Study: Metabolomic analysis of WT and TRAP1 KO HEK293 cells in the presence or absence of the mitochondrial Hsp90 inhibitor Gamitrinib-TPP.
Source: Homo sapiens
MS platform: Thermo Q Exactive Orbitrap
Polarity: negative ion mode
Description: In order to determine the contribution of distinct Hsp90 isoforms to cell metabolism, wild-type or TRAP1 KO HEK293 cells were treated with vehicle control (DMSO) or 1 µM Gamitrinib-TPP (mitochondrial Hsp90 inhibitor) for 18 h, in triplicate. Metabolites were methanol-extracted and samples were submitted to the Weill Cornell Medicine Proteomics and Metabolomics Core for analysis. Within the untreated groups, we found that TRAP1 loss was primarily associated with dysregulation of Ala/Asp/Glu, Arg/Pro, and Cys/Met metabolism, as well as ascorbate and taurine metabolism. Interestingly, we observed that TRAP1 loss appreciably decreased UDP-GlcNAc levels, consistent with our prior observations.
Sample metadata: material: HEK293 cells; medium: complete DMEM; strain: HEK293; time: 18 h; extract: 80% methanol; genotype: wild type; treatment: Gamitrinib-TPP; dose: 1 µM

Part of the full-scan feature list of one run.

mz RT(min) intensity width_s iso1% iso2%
679.116 11.35 9.7e4 10 - -
388.015 11.35 6.5e4 11 - -
173.057 11.35 5.0e4 12 - -
143.021 11.35 4.6e4 38 - -
111.045 11.35 3.0e4 9 - -
366.032 11.35 2.6e4 9 - -
122.033 11.35 2.6e4 29 - -
183.103 11.35 2.5e4 15 - -
657.131 11.37 2.3e5 14 24 -
350.041 11.37 1.1e5 11 - -
410.062 11.37 1.0e5 10 - -
223.020 11.37 7.1e4 18 - -
337.083 11.37 6.4e4 10 - -
135.031 11.37 6.1e4 26 - -
127.077 11.37 4.7e4 35 - -
426.036 11.37 4.5e4 13 - -
236.992 11.37 4.0e4 20 - -
302.065 11.37 3.8e4 10 - -
219.176 11.37 3.5e4 26 - -
123.902 11.37 3.2e4 12 - -
103.004 11.37 3.2e4 26 - -
215.057 11.37 2.9e4 16 - -
241.012 11.39 2.4e5 15 - -
299.025 11.39 1.2e5 13 - -
305.940 11.39 8.8e4 11 - -
157.026 11.39 7.9e4 51 - -
320.056 11.39 7.9e4 16 - -
176.039 11.39 7.2e4 8 - -
106.041 11.39 6.6e4 21 - -
120.020 11.39 6.1e4 40 - -
323.109 11.39 5.9e4 12 - -
284.268 11.39 4.5e4 38 - -
673.104 11.39 4.4e4 8 - -
124.052 11.39 4.1e4 32 - -
388.067 11.39 3.7e4 10 - -
653.145 11.39 3.3e4 6 - -
366.014 11.39 3.1e4 8 - -
156.013 11.39 3.0e4 8 - -
140.047 11.39 2.8e4 10 - -
306.091 11.41 3.1e5 18 15 -
344.033 11.41 1.8e5 12 - -
135.045 11.41 1.5e5 10 - -
197.097 11.41 6.8e4 26 - -
324.084 11.41 6.4e4 7 - -
964.232 11.41 6.2e4 11 - -
548.096 11.41 6.1e4 7 - -
125.025 11.41 5.8e4 38 - -
942.248 11.41 4.9e4 10 - -
273.093 11.41 4.3e4 12 - -
139.051 11.41 4.1e4 39 - -
178.973 11.41 3.2e4 13 - -
207.051 11.41 3.1e4 23 - -
338.067 11.43 2.2e5 23 - -
401.130 11.43 8.7e4 24 - -
318.077 11.43 8.5e4 10 - -
651.121 11.43 8.3e4 10 - -
130.015 11.43 5.9e4 38 - -
91.030 11.43 4.9e4 8 - -
840.208 11.43 4.3e4 8 - -
169.087 11.43 3.9e4 32 - -
142.996 11.43 3.7e4 23 - -
406.002 11.43 3.4e4 8 - -
218.036 11.45 3.1e5 14 - -
76.521 11.45 2.2e5 14 - -
796.241 11.45 1.7e5 11 - -
511.125 11.45 1.2e5 13 - -
114.936 11.45 5.3e4 28 - -
265.148 11.45 4.2e4 35 - -
191.056 11.45 4.1e4 14 - -
291.028 11.45 4.1e4 32 - -
155.021 11.45 3.4e4 17 - -
98.044 11.45 3.1e4 39 - -
140.072 11.47 1.4e5 17 - -
101.061 11.47 1.3e5 486 - -
818.223 11.47 1.1e5 12 30 -
220.033 11.47 1.1e5 13 - -
87.045 11.47 9.5e4 43 - -
341.110 11.47 7.2e4 18 - -
302.045 11.47 6.5e4 14 - -
322.091 11.47 5.8e4 14 - -
404.054 11.47 5.3e4 13 - -
136.007 11.47 4.9e4 32 - -
410.050 11.47 4.6e4 10 - -
324.094 11.47 3.6e4 7 - -
205.072 11.49 3.1e5 30 13 -
228.064 11.49 2.0e5 15 - -
383.131 11.49 1.6e5 12 - -
182.989 11.49 1.2e5 369 - -
403.060 11.49 1.1e5 10 - -
150.002 11.49 8.1e4 50 - -
217.072 11.49 6.3e4 23 - -
116.043 11.49 5.8e4 42 - -
230.013 11.49 5.5e4 5 - -
351.094 11.49 5.2e4 7 - -
295.093 11.49 2.9e4 5 - -
243.099 11.51 1.6e5 13 - -
218.049 11.51 1.3e5 12 - -
155.072 11.51 1.2e5 490 - -
434.088 11.51 6.3e4 9 - -
151.051 11.51 5.0e4 7 - -
334.126 11.51 4.5e4 7 - -
354.062 11.51 4.3e4 14 - -
145.014 11.51 3.7e4 18 - -
475.112 11.53 3.1e5 12 21 -
658.183 11.53 6.5e4 11 - -
497.094 11.54 2.6e5 11 18 -
141.031 11.54 2.1e5 743 - -
615.131 11.54 1.8e5 12 25 -
468.129 11.54 1.5e5 6 - -
171.020 11.54 8.8e4 45 - -
519.075 11.54 5.8e4 14 - -
94.030 11.54 5.6e4 485 - -
513.067 11.54 5.5e4 12 - -
155.010 11.54 4.9e4 8 - -
131.071 11.56 1.2e5 487 - -
488.162 11.56 1.2e5 14 - -
78.959 11.56 9.2e4 18 - -
193.035 11.56 7.7e4 11 - -
99.045 11.56 6.4e4 44 - -
366.043 11.56 4.7e4 5 - -
144.042 11.56 4.3e4 15 - -
680.167 11.56 3.3e4 13 - -
79.955 11.56 2.5e4 15 - -
115.077 11.58 2.2e5 428 - -
431.091 11.58 2.0e5 21 - -
141.092 11.58 8.8e4 44 - -
244.014 11.58 7.7e4 7 - -
169.031 11.58 7.3e4 20 - -
252.000 11.58 6.6e4 8 - -
185.082 11.58 5.9e4 47 - -
135.045 11.60 1.8e5 14 - -
146.061 11.60 1.7e5 14 - -
286.076 11.60 1.4e5 5 - -
498.147 11.60 1.3e5 17 - -
199.171 11.60 9.7e4 488 - -
343.995 11.60 7.8e4 45 - -
331.046 11.60 6.7e4 15 - -
315.067 11.60 5.5e4 7 - -
469.126 11.62 2.0e5 14 13 -
463.138 11.62 8.1e4 8 - -
321.037 11.62 8.0e4 9 - -
131.091 11.62 7.5e4 14 - -
113.061 11.62 5.8e4 7 - -
301.081 11.62 5.8e4 9 - -
268.050 11.62 5.5e4 7 - -
220.938 11.62 3.1e4 9 - -
441.099 11.64 2.6e5 9 26 -
157.123 11.64 2.5e5 498 - -
136.991 11.64 1.9e5 46 - -
573.130 11.64 1.4e5 11 - -
196.029 11.64 1.2e5 13 - -
135.031 11.64 9.5e4 18 - -
162.020 11.64 7.6e4 488 - -
327.997 11.64 7.5e4 8 - -
638.166 11.64 7.3e4 14 - -
71.517 11.64 7.1e4 13 - -
129.033 11.64 6.9e4 8 - -
112.997 11.64 3.6e4 7 - -
155.021 11.64 3.4e4 24 - -
74.025 11.66 2.9e5 44 - -
98.967 11.66 2.4e5 5 - -
206.001 11.66 1.7e5 7 - -
353.037 11.66 1.3e5 14 - -
476.165 11.66 1.1e5 12 - -
133.014 11.66 1.1e5 8 - -
100.041 11.66 8.2e4 12 - -
206.013 11.66 8.0e4 9 - -
440.103 11.66 7.8e4 6 - -
637.113 11.66 7.7e4 15 - -
202.072 11.66 6.8e4 9 - -
245.971 11.66 6.6e4 18 - -
79.957 11.66 5.2e4 14 - -
126.003 11.66 3.6e4 7 - -
242.087 11.66 3.0e4 6 - -
364.038 11.68 2.9e5 13 - -
244.023 11.68 2.0e5 15 - -
390.034 11.68 1.1e5 15 - -
157.062 11.68 9.7e4 70 - -
667.188 11.68 8.5e4 9 - -
433.114 11.68 7.5e4 6 - -
764.157 11.68 7.3e4 9 - -
138.031 11.68 7.0e4 58 - -
595.169 11.68 6.7e4 7 - -
102.028 11.68 5.9e4 19 - -
128.072 11.68 5.9e4 15 - -
184.002 11.68 5.8e4 12 - -
477.077 11.70 2.8e5 13 - -
286.044 11.70 2.0e5 15 - -
595.113 11.70 1.8e5 11 - -
124.040 11.70 1.7e5 488 - -
484.117 11.70 1.5e5 8 - -
468.011 11.70 1.5e5 14 - -
128.030 11.70 1.2e5 17 - -
250.020 11.70 9.8e4 19 - -
128.039 11.70 6.5e4 20 - -
416.141 11.70 5.6e4 11 - -
344.019 11.70 5.2e4 14 - -
317.057 11.70 5.0e4 8 - -
285.933 11.70 4.7e4 9 - -
120.032 11.70 3.2e4 8 - -
